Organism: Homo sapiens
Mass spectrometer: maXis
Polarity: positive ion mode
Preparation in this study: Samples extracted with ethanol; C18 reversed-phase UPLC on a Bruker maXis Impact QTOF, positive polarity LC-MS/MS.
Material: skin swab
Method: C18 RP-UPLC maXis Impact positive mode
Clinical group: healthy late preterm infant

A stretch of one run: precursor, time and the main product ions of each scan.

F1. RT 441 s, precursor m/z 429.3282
large, > 10 %	429.3286
small, ≤ 10 %	309.2896 / 133.0863 / 89.0617 / 406.2682 / 207.0584 / 251.0894 / 277.1003 / 337.1755 / 147.1232 / 121.1014 / 274.1830 / 143.0879 / 411.3748 / 321.1305 / 155.0919 / 218.1073

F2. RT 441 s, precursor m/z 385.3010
large, > 10 %	385.3009
small, ≤ 10 %	251.0841 / 277.1012 / 233.0736 / 207.0577 / 321.1273 / 271.1380 / 362.2373 / 161.0704 / 205.0956 / 183.0777 / 365.1533 / 303.1191 / 362.7428 / 133.0887 / 189.0479 / 293.1502 / 230.1595 / 295.1116 / 318.2145 / 227.1105 / 225.0708

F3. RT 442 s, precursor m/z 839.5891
large, > 10 %	839.5880
small, ≤ 10 %	133.0896 / 837.5732 / 836.6371

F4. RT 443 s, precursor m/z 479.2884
large, > 10 %	219.0100 / 137.0028 / 191.0145 / 200.9994 / 237.0207
small, ≤ 10 %	220.0137 / 293.0852 / 349.1492 / 133.0895 / 275.0739 / 193.0671 / 89.0628 / 283.1825 / 477.3296

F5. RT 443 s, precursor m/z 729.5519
large, > 10 %	133.0894 / 89.0625 / 177.1161 / 183.2147
small, ≤ 10 %	221.1434 / 117.0944 / 85.1046 / 729.5538 / 134.0936 / 271.2665 / 175.0989 / 113.1356 / 315.2953 / 127.1518 / 227.2393 / 178.1189 / 680.4389 / 384.2546 / 131.0739 / 71.0892 / 161.1179 / 663.4885

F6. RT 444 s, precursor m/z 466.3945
large, > 10 %	133.0893 / 89.0626 / 318.2110 / 177.1170 / 85.1055 / 283.1807 / 333.1934 / 71.0906 / 239.1540
small, ≤ 10 %	318.7164 / 195.1267 / 463.3158 / 127.1509 / 97.1045 / 296.2004 / 117.0934 / 230.1553 / 151.0990 / 111.1208 / 321.1194 / 183.2131 / 403.3337

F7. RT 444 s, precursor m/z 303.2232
large, > 10 %	89.0264 / 145.0899 / 71.0161
small, ≤ 10 %	99.0102 / 90.0303 / 133.1050

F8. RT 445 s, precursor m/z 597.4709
large, > 10 %	133.0887 / 89.0624 / 177.1169 / 85.1041 / 384.2560 / 183.2141
small, ≤ 10 %	134.0932 / 415.2652 / 127.1513 / 113.1348 / 318.2083 / 117.0919 / 71.0885 / 99.1196 / 175.0999 / 227.2430 / 221.1422 / 315.2961 / 371.2401 / 111.1202 / 131.0746 / 83.0888

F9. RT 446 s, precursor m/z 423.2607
large, > 10 %	180.9938 / 152.9984 / 162.9828 / 199.0049 / 134.9874
small, ≤ 10 %	237.0576 / 181.9974

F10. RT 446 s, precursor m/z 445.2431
large, > 10 %	443.3447 / 445.2430
small, ≤ 10 %	389.1790 / 315.1041 / 179.0723 / 259.0399 / 333.1149

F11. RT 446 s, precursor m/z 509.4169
large, > 10 %	296.1993 / 133.0893 / 89.0628 / 296.7015 / 177.1164 / 85.1047
small, ≤ 10 %	327.2121 / 71.0890 / 283.1762 / 507.3267 / 441.1646 / 297.2014 / 274.1824 / 113.1353 / 127.1524 / 367.0881 / 205.0991 / 90.0665 / 134.0918 / 318.2129 / 251.0844 / 221.1444

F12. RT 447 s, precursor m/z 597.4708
large, > 10 %	133.0892 / 384.2539 / 89.0628 / 177.1163 / 384.7562 / 183.2151 / 281.2544
small, ≤ 10 %	85.1030 / 134.0907 / 221.1435 / 274.0450 / 299.2638 / 415.2655 / 245.2339 / 263.2445 / 117.0946 / 111.1192 / 87.0483 / 178.1181 / 385.2570 / 99.1191 / 227.2419

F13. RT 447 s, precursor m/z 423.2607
large, > 10 %	180.9938 / 152.9983 / 162.9829 / 199.0047 / 134.9873
small, ≤ 10 %	181.9970 / 237.0579

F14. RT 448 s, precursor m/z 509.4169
large, > 10 %	296.1983 / 133.0890 / 89.0625 / 177.1159 / 296.7013 / 85.1046 / 507.3232 / 183.2154
small, ≤ 10 %	327.2071 / 274.1833 / 441.1659 / 71.0892 / 134.0924 / 178.1196 / 117.0923 / 113.1377 / 180.9930 / 141.1684 / 97.1046 / 297.2000 / 111.1193 / 367.0888

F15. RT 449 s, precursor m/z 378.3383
large, > 10 %	89.0623 / 133.0888 / 195.1264 / 85.1045 / 230.1596 / 71.0887 / 151.0986 / 107.0715 / 139.0525 / 177.1178
small, ≤ 10 %	228.9819 / 210.9699 / 159.1221 / 277.1086 / 134.0957 / 99.1186 / 145.1024 / 239.0437 / 69.0726 / 147.1167 / 90.0668 / 251.0877

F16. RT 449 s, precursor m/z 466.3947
large, > 10 %	133.0894 / 89.0629 / 180.9939 / 252.1729 / 177.1167 / 85.1043 / 162.9833 / 152.9985 / 199.0033 / 283.1794 / 161.0688 / 237.0580 / 239.1526
small, ≤ 10 %	134.0937 / 71.0898 / 399.3410 / 113.1360 / 151.0981 / 90.0677 / 117.0931 / 107.0746 / 111.1193

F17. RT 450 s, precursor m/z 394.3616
large, > 10 %	195.1271 / 89.0620 / 133.0892 / 85.1043 / 151.1000 / 177.1188 / 377.3322 / 149.0405 / 207.0205 / 134.0935
small, ≤ 10 %	183.2148 / 230.1569 / 159.1133

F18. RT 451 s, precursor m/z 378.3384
large, > 10 %	89.0627 / 133.0878 / 195.1275 / 85.1029 / 151.0992 / 71.0877 / 230.1547 / 277.1011
small, ≤ 10 %	177.1142 / 90.0652 / 228.9816 / 134.0897 / 196.1287

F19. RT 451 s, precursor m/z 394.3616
large, > 10 %	195.1261 / 133.0896 / 89.0625 / 85.1048 / 177.1154 / 151.1009 / 377.3351 / 109.1034 / 134.1011 / 159.1194
small, ≤ 10 %	145.1026

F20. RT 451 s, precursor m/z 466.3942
large, > 10 %	133.0879 / 89.0628 / 180.9933 / 177.1165 / 252.1715 / 283.1818 / 152.9978 / 85.1042 / 199.0048 / 71.0887 / 237.0550 / 162.9867
small, ≤ 10 %	239.1590 / 134.0941 / 345.2404 / 151.1006 / 296.1972 / 318.7183 / 97.1037 / 181.9986 / 464.3376 / 195.1279

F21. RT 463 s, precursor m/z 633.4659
large, > 10 %	633.4661 / 630.2500
small, ≤ 10 %	631.2543 / 631.4255 / 261.1142 / 410.1353 / 409.1346 / 262.1176 / 337.1124 / 508.2091 / 411.1324 / 631.3627 / 147.1181

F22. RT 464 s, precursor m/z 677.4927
large, > 10 %	677.4922 / 365.1427 / 337.1107
small, ≤ 10 %	366.1469 / 338.1138 / 675.4635 / 367.1534

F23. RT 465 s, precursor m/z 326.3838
large, > 10 %	326.3848 / 186.2249
small, ≤ 10 %	187.2310

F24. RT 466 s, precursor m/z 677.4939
large, > 10 %	677.4937 / 365.1419 / 337.1106
small, ≤ 10 %	366.1451 / 338.1144 / 355.2888 / 675.4725

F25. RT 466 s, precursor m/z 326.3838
large, > 10 %	326.3840 / 186.2245
small, ≤ 10 %	184.2096 / 187.2301 / 95.0889

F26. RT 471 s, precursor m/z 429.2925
large, > 10 %	427.3448 / 225.0804 / 151.0783 / 311.3011 / 197.0840 / 179.0748 / 125.0992
small, ≤ 10 %	125.0623 / 198.0864 / 207.0663 / 312.3043 / 226.0869 / 167.0728 / 135.1199 / 109.0345 / 133.1080 / 393.3542

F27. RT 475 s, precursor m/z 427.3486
large, > 10 %	427.3464 / 225.0802
small, ≤ 10 %	197.0824 / 311.3043 / 179.0729 / 105.0364 / 95.0860 / 159.1218

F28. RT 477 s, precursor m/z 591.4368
large, > 10 %	411.3691 / 589.4388 / 412.3734
small, ≤ 10 %	413.3751 / 429.3799

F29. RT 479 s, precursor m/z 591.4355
large, > 10 %	411.3692 / 589.4378 / 412.3735
small, ≤ 10 %	429.3815 / 413.3756 / 591.4431 / 393.3557

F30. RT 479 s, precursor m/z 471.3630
large, > 10 %	471.3687 / 411.3342
small, ≤ 10 %	369.3155 / 469.3362 / 412.3329 / 113.0252 / 161.1355 / 453.3385 / 454.3467 / 437.3486 / 435.3330 / 147.1194 / 339.2723 / 125.0990

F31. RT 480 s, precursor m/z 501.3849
large, > 10 %	501.3852
small, ≤ 10 %	499.3712 / 261.1190 / 121.0664 / 89.0618 / 433.1970 / 133.0856

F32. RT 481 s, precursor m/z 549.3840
large, > 10 %	549.3859 / 546.4144 / 547.4127
small, ≤ 10 %	547.3788 / 337.1091 / 545.4072 / 338.1272

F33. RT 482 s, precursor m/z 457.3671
large, > 10 %	455.3604 / 421.3535 / 422.3584 / 439.3646 / 437.3460
small, ≤ 10 %	440.3660 / 189.1686 / 147.1200 / 175.1532 / 403.3445 / 215.1484 / 149.1332 / 193.1632 / 419.3416 / 133.1031 / 135.1168 / 259.2112 / 95.0892 / 119.0885 / 438.3532 / 173.1358 / 121.1058

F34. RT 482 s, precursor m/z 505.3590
large, > 10 %	505.3590 / 502.3888 / 503.3898
small, ≤ 10 %	501.3810 / 156.0777

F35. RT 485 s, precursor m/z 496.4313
large, > 10 %	441.2160 / 365.1994 / 493.3390 / 494.3429 / 133.0854 / 89.0630 / 439.1985 / 393.1962 / 385.1524 / 440.2055 / 85.1022 / 239.1543 / 383.1357 / 197.2312

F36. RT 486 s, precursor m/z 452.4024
large, > 10 %	449.3080 / 450.3143 / 89.0598 / 389.3510 / 417.3433 / 437.3438 / 133.0879 / 121.1029 / 115.9581
small, ≤ 10 %	435.3287

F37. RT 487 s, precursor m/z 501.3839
large, > 10 %	501.3840
small, ≤ 10 %	498.2799 / 499.3803 / 499.3414 / 442.2168 / 499.2922

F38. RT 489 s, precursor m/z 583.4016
large, > 10 %	583.3999
small, ≤ 10 %	133.0871 / 581.3988 / 558.0275 / 483.3810 / 264.0078 / 580.3533 / 277.0706 / 580.8931 / 89.0629

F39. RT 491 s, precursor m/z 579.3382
large, > 10 %	262.9989 / 180.9923 / 235.0036 / 244.9878 / 319.0630
small, ≤ 10 %	264.0021 / 449.2013 / 219.0083 / 216.9929 / 199.0031 / 237.0553 / 152.9976 / 162.9807 / 393.1364 / 375.1270 / 281.0093 / 293.1198 / 291.0671 / 191.0131

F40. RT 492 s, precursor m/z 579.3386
large, > 10 %	262.9989 / 180.9925 / 235.0041 / 244.9881 / 319.0633
small, ≤ 10 %	199.0026 / 264.0023 / 219.0093 / 237.0559 / 216.9930 / 162.9817 / 449.1996 / 152.9971 / 393.1369 / 375.1255 / 281.0089 / 236.0064 / 291.0671 / 293.1190

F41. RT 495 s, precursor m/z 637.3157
large, > 10 %	581.2519 / 637.3141 / 393.0929 / 582.2549 / 525.1877 / 337.0284
small, ≤ 10 %	526.1906 / 147.1187 / 469.1259 / 394.0915 / 583.2615 / 337.1093 / 325.2058 / 239.0514 / 338.0345

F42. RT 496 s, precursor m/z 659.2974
large, > 10 %	659.2969 / 657.4640
small, ≤ 10 %	656.4312 / 657.3795 / 582.2549 / 639.3253 / 583.2565

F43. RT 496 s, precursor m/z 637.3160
large, > 10 %	581.2517 / 393.0931 / 582.2554 / 637.3147 / 525.1887 / 337.0291
small, ≤ 10 %	526.1918 / 147.1184 / 583.2631 / 325.2028 / 469.1252 / 394.0941 / 337.1098 / 239.0488 / 338.0304 / 295.1171

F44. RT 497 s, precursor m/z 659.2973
large, > 10 %	659.2956 / 657.4594
small, ≤ 10 %	601.3148 / 656.4561 / 337.1119 / 657.4048 / 583.2554 / 365.1394 / 657.3164

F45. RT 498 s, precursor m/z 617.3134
large, > 10 %	540.0142 / 617.3160 / 558.0242 / 477.9966 / 315.1010 / 455.9949 / 393.9774 / 475.9986 / 269.1409 / 415.9785 / 561.2493 / 179.0713
small, ≤ 10 %	259.0405 / 331.9587 / 389.1774 / 413.9826 / 615.4465 / 351.9673 / 543.2404 / 289.9471 / 331.0993 / 457.9957

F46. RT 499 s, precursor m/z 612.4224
large, > 10 %	612.4226
small, ≤ 10 %	315.1013 / 561.2454 / 269.1402 / 180.9943 / 609.4083 / 283.2675 / 275.0373 / 331.1008 / 259.0380 / 393.3642 / 179.0719 / 389.1740 / 610.4273 / 609.3351 / 417.2434 / 609.9190 / 543.2369 / 99.0093 / 411.3720 / 245.1087 / 167.0709

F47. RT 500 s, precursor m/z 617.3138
large, > 10 %	617.3159 / 540.0135 / 477.9958 / 558.0236 / 315.1012 / 393.9750 / 269.1401 / 476.0017 / 455.9956 / 389.1769 / 259.0381 / 561.2505 / 413.9851 / 415.9796
small, ≤ 10 %	543.2371 / 179.0712 / 613.9251 / 331.0938 / 615.4398 / 333.1085 / 614.4368 / 353.9626

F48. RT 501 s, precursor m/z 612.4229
large, > 10 %	612.4215
small, ≤ 10 %	315.1021 / 609.3368 / 269.1420 / 609.4106 / 180.9944 / 389.1768 / 609.9211 / 331.0945 / 610.3514 / 561.2476 / 259.0421 / 515.2472 / 275.0317 / 179.0709 / 283.2649 / 417.2375 / 167.0706 / 487.1786 / 505.3373 / 337.1048 / 209.0586

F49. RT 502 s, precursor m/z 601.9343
large, > 10 %	315.1000 / 545.2555 / 527.2472 / 365.1429 / 389.2590 / 259.0376 / 117.0925 / 447.2997 / 563.3795 / 499.2523 / 313.2057 / 261.1159 / 505.3387 / 175.1355 / 471.1868 / 443.1829 / 133.0909 / 546.2633 / 371.2463 / 179.0714 / 316.1080 / 599.4185

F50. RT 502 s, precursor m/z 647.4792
large, > 10 %	337.1096 / 647.4786 / 338.1132
small, ≤ 10 %	645.4170

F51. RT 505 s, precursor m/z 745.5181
large, > 10 %	745.5178
small, ≤ 10 %	743.5063 / 310.2867 / 309.2804 / 742.5288 / 337.1109 / 743.9366 / 311.2892 / 429.2949

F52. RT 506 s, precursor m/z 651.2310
large, > 10 %	337.1089 / 338.1125 / 309.2837
small, ≤ 10 %	648.4850 / 649.4689

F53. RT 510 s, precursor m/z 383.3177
large, > 10 %	383.3175
small, ≤ 10 %	365.2967 / 191.0010 / 176.9907

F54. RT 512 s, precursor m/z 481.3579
large, > 10 %	481.3550
small, ≤ 10 %	479.3500 / 478.3471

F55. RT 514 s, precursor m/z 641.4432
large, > 10 %	641.4433 / 325.2026
small, ≤ 10 %	337.1108 / 638.4222 / 639.4417 / 447.2997 / 639.8951 / 639.3979 / 338.1077 / 389.2589 / 326.2105 / 133.0894 / 505.3363 / 621.4374 / 186.1257 / 563.3903 / 175.1388

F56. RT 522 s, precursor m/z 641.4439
large, > 10 %	641.4408 / 325.2032 / 337.1097
small, ≤ 10 %	338.1128 / 639.4214 / 639.3658 / 305.1634 / 326.2020 / 638.4225 / 185.1192

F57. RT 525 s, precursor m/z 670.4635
large, > 10 %	670.4630
small, ≤ 10 %	667.5170 / 667.4217 / 365.1459 / 325.1988 / 668.4321 / 668.5278 / 505.3439 / 389.2595 / 117.0930 / 175.1348 / 447.3008 / 331.2125 / 366.1400

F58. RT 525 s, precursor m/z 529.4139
large, > 10 %	529.4139
small, ≤ 10 %	527.3922 / 251.0552

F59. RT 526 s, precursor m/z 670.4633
large, > 10 %	670.4638
small, ≤ 10 %	667.5170 / 365.1437 / 667.4319 / 389.2558 / 668.5246 / 157.1054 / 668.4164 / 117.0913 / 325.2019 / 313.2026 / 447.2859 / 407.2055 / 505.3411 / 621.4202 / 622.4244

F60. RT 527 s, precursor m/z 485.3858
large, > 10 %	485.3883
small, ≤ 10 %	483.3495

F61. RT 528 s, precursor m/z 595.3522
large, > 10 %	595.3520 / 593.3375 / 539.2931
small, ≤ 10 %	540.2932 / 537.2773 / 593.4123 / 592.4384 / 465.2220 / 109.1007 / 215.1470

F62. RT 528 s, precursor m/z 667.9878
large, > 10 %	365.1413 / 325.1997 / 665.5034 / 117.0933 / 447.2852 / 665.4579 / 389.2552 / 407.2118 / 666.4548 / 505.3445 / 278.9959 / 664.4744 / 563.3856 / 371.2442 / 665.3995 / 175.1349 / 215.1577 / 233.1793

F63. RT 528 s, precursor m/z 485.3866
large, > 10 %	485.3887
small, ≤ 10 %	466.3895 / 483.3528
